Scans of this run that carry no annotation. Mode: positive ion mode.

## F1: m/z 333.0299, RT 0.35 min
Peak: 99.029 / 21
Peak: 109.014 / 24
Peak: 127.023 / 44
Peak: 131.019 / 41
Peak: 137.021 / 22
Peak: 139.023 / 33
Peak: 145.033 / 53
Peak: 153.039 / 43
Peak: 157.034 / 29
Peak: 159.014 / 44
Peak: 171.015 / 20
Peak: 171.050 / 77
Peak: 177.023 / 31
Peak: 181.034 / 66
Peak: 183.015 / 21
Peak: 189.026 / 21
Peak: 189.059 / 22
Peak: 199.045 / 100
Peak: 201.024 / 35
Peak: 209.029 / 58
Peak: 215.016 / 42
Peak: 217.055 / 28
Peak: 225.024 / 21
Peak: 227.040 / 75
Peak: 243.035 / 27
Peak: 245.050 / 33
Peak: 253.020 / 22
Peak: 271.028 / 29

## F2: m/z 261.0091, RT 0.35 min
Peak: 94.999 / 10
Peak: 113.008 / 57
Peak: 114.010 / 12
Peak: 115.006 / 10
Peak: 123.003 / 22
Peak: 125.009 / 16
Peak: 131.019 / 100
Peak: 132.020 / 19
Peak: 133.017 / 18
Peak: 136.075 / 14
Peak: 141.005 / 20
Peak: 143.018 / 16
Peak: 149.029 / 44
Peak: 159.013 / 29
Peak: 161.031 / 11
Peak: 167.019 / 10
Peak: 169.012 / 9
Peak: 177.023 / 20
Peak: 185.029 / 12
Peak: 195.014 / 37
Peak: 196.016 / 9
Peak: 213.024 / 54
Peak: 215.026 / 11
Peak: 223.007 / 14
Peak: 231.036 / 50
Peak: 232.037 / 9
Peak: 241.019 / 21
Peak: 259.029 / 27

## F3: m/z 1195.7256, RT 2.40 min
Peak: 127.038 / 7
Peak: 145.050 / 26
Peak: 163.059 / 51
Peak: 289.093 / 10
Peak: 325.112 / 100
Peak: 326.116 / 18
Peak: 327.119 / 6
Peak: 487.169 / 18
Peak: 649.213 / 7

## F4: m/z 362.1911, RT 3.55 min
Peak: 89.061 / 36
Peak: 337.163 / 32
Peak: 362.188 / 100

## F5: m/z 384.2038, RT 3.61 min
Peak: 133.085 / 20
Peak: 177.110 / 11
Peak: 381.691 / 13
Peak: 384.204 / 100

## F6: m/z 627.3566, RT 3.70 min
Peak: 103.076 / 3
Peak: 478.003 / 4
Peak: 542.023 / 5
Peak: 624.034 / 44
Peak: 625.035 / 14
Peak: 627.358 / 100

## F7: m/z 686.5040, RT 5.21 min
Peak: 254.242 / 7
Peak: 267.120 / 7
Peak: 363.171 / 6
Peak: 404.357 / 6
Peak: 430.352 / 5
Peak: 448.357 / 13
Peak: 474.379 / 7
Peak: 475.394 / 6
Peak: 492.390 / 14
Peak: 514.319 / 16
Peak: 536.438 / 7
Peak: 668.496 / 23
Peak: 669.501 / 7
Peak: 686.507 / 100

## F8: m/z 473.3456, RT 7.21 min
Peak: 123.042 / 4
Peak: 127.073 / 3
Peak: 197.074 / 4
Peak: 223.096 / 3
Peak: 295.109 / 3
Peak: 473.346 / 100

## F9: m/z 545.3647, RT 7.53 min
Peak: 80.948 / 7
Peak: 123.042 / 4
Peak: 138.904 / 4
Peak: 181.086 / 4
Peak: 196.863 / 13
Peak: 198.861 / 8
Peak: 254.823 / 16
Peak: 256.820 / 16
Peak: 545.366 / 100

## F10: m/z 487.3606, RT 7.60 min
Peak: 80.949 / 4
Peak: 123.039 / 2
Peak: 123.077 / 2
Peak: 137.059 / 1
Peak: 138.906 / 3
Peak: 191.031 / 2
Peak: 195.105 / 1
Peak: 196.865 / 3
Peak: 197.075 / 1
Peak: 198.861 / 2
Peak: 254.821 / 2
Peak: 256.819 / 2
Peak: 263.045 / 6
Peak: 305.157 / 2
Peak: 319.109 / 16
Peak: 320.114 / 2
Peak: 375.171 / 16
Peak: 376.181 / 4
Peak: 431.239 / 2
Peak: 487.361 / 100

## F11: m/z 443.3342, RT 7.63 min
Peak: 123.041 / 12
Peak: 137.055 / 4
Peak: 197.082 / 5
Peak: 223.095 / 4
Peak: 443.334 / 100

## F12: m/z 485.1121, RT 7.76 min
Peak: 123.042 / 7
Peak: 137.058 / 5
Peak: 138.907 / 5
Peak: 209.079 / 15
Peak: 237.111 / 4
Peak: 375.170 / 5
Peak: 485.113 / 100

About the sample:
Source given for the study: fish gut microbiome
Mass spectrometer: maXis
Run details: method: maXis LC-MS/MS; material: gut microbiome culture with seaweed
Title: Seaweed Digestion Cultures
Tags: fish, seaweed, metabolomics
